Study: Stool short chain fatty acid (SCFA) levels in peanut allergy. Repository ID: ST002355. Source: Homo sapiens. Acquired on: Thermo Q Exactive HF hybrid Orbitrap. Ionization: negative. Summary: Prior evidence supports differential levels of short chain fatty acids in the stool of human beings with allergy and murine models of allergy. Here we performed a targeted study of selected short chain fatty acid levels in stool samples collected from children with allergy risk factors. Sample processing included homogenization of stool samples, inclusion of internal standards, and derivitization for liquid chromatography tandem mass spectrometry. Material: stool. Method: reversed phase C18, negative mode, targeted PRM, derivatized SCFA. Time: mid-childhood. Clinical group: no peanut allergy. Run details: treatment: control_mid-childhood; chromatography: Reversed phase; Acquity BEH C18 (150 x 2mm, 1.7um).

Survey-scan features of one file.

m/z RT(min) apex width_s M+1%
337.862 4.08 1.3e4 4 -
191.867 4.08 1.3e4 3 -
353.856 4.08 1.2e4 2 -
356.824 4.08 1.1e4 4 -
291.865 4.08 2.4e4 31 -
163.941 4.08 2.1e4 22 -
334.870 4.08 1.2e4 4 -
172.870 4.08 1.2e4 6 -
246.896 4.08 1.0e4 3 -
159.859 4.09 2.7e4 14 -
306.859 4.09 2.4e4 6 -
423.850 4.09 1.8e4 6 -
458.862 4.09 1.5e4 14 -
305.885 4.09 1.2e4 10 -
171.102 4.09 1.0e4 4 -
332.897 4.09 1.0e4 4 -
190.888 4.09 2.6e4 21 -
278.853 4.09 1.7e4 14 -
314.851 4.09 1.5e4 14 -
254.880 4.09 1.4e4 14 -
247.890 4.09 1.2e4 6 -
279.955 4.10 2.5e4 41 -
189.921 4.10 2.4e4 17 -
259.816 4.10 1.8e4 20 -
484.835 4.10 1.3e4 9 -
279.902 4.10 1.1e4 6 -
339.912 4.10 2.6e4 7 -
184.897 4.10 2.4e4 10 -
281.914 4.10 2.0e4 7 -
274.859 4.10 1.4e4 7 -
374.847 4.10 1.1e4 3 -
303.896 4.10 1.0e4 5 -
303.932 4.10 8.1e3 2 -
277.907 4.11 2.7e4 10 -
299.828 4.11 2.7e4 11 -
410.813 4.11 2.1e4 20 -
235.990 4.11 2.1e4 8 -
179.841 4.11 2.1e4 12 -
188.887 4.11 2.0e4 18 -
323.901 4.11 1.9e4 32 -
213.887 4.11 1.9e4 20 -
320.871 4.11 1.6e4 13 -
186.892 4.11 1.6e4 12 -
183.913 4.11 1.4e4 4 -
349.902 4.11 1.4e4 4 -
369.861 4.11 1.4e4 24 -
266.873 4.11 2.5e4 14 -
291.875 4.11 2.1e4 30 -
154.897 4.11 2.0e4 7 -
369.906 4.11 1.7e4 24 -
353.857 4.11 1.5e4 2 -
367.815 4.11 1.4e4 10 -
231.854 4.11 1.4e4 25 -
358.810 4.11 1.4e4 15 -
204.892 4.11 1.4e4 53 -
346.802 4.11 1.3e4 17 -
451.809 4.11 1.3e4 3 -
345.894 4.11 1.3e4 4 -
248.922 4.11 1.2e4 8 -
231.871 4.11 1.2e4 23 -
295.905 4.11 1.2e4 21 -
234.934 4.11 1.2e4 4 -
192.890 4.11 1.1e4 8 -
213.897 4.11 1.1e4 9 -
235.962 4.11 1.0e4 2 -
237.924 4.11 1.0e4 13 -
232.764 4.11 9.9e3 2 -
216.870 4.11 9.5e3 6 -
377.858 4.11 1.7e4 15 -
283.947 4.11 1.6e4 21 -
210.950 4.11 9.1e3 4 -
365.889 4.12 1.8e4 16 -
206.840 4.12 1.5e4 16 -
482.812 4.12 1.2e4 5 -
455.822 4.12 1.1e4 6 -
437.831 4.12 1.1e4 1 -
282.019 4.12 1.1e4 3 -
403.879 4.13 1.9e4 40 -
369.844 4.13 1.1e4 2 -
464.879 4.13 1.1e4 17 -
398.887 4.13 2.4e4 13 -
344.822 4.13 1.6e4 14 -
269.906 4.13 1.5e4 20 -
351.901 4.13 1.3e4 4 -
353.857 4.14 1.6e4 5 -
345.864 4.14 1.5e4 28 -
166.942 4.14 1.3e4 14 -
244.960 4.14 9.8e3 3 -
223.902 4.14 2.2e4 8 -
282.950 4.14 2.2e4 38 -
216.909 4.14 1.4e4 21 -
165.055 4.14 1.2e4 41 -
189.888 4.14 1.0e4 3 -
319.889 4.14 1.0e4 8 -
211.908 4.14 9.0e3 3 -
304.918 4.15 1.3e4 9 -
171.831 4.15 1.2e4 4 -
410.843 4.15 8.6e3 2 -
337.889 4.15 2.3e4 16 -
426.807 4.15 1.8e4 16 -
